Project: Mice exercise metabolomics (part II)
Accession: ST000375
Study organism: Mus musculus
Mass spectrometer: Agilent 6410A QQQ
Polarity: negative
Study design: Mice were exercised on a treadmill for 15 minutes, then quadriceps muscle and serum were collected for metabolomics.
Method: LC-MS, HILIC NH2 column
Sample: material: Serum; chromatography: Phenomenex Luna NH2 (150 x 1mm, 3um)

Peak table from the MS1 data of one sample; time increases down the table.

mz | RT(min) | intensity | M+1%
272.890 | 25.67 | 1.8e3 | -
397.868 | 25.67 | 1.6e3 | -
249.047 | 25.67 | 1.6e3 | -
193.058 | 25.67 | 1.4e3 | -
372.975 | 25.67 | 6.8e2 | -
313.913 | 25.69 | 1.4e3 | -
517.855 | 25.69 | 8.2e2 | -
476.843 | 25.69 | 8.2e2 | -
329.930 | 25.69 | 7.2e2 | -
208.074 | 25.70 | 1.8e3 | -
276.941 | 25.70 | 1.2e3 | -
138.941 | 25.70 | 7.9e2 | -
357.002 | 25.72 | 9.6e2 | -
134.976 | 25.75 | 9.3e2 | -
214.917 | 25.80 | 1.7e3 | -
186.979 | 25.80 | 1.5e3 | -
274.884 | 25.80 | 1.1e3 | -
294.895 | 25.84 | 9.6e2 | -
518.853 | 25.87 | 1.4e3 | -
338.900 | 25.89 | 1.8e3 | -
325.023 | 25.89 | 1.1e3 | -
272.892 | 25.90 | 1.5e3 | -
176.931 | 25.90 | 9.5e2 | -
212.937 | 25.92 | 7.7e2 | -
311.913 | 25.95 | 1.7e3 | -
274.886 | 25.95 | 1.4e3 | -
171.144 | 25.95 | 7.5e2 | -
318.891 | 25.97 | 1.2e3 | -
356.997 | 25.97 | 7.6e2 | -
196.910 | 25.99 | 1.5e3 | -
186.976 | 26.00 | 1.5e3 | -
177.043 | 26.00 | 9.8e2 | -
294.891 | 26.00 | 9.5e2 | -
329.929 | 26.02 | 1.0e3 | -
290.907 | 26.02 | 1.0e3 | -
442.871 | 26.02 | 9.9e2 | -
98.957 | 26.02 | 7.5e2 | -
1031.977 | 26.02 | 7.2e2 | -
233.048 | 26.04 | 1.6e3 | -
475.846 | 26.04 | 9.6e2 | -
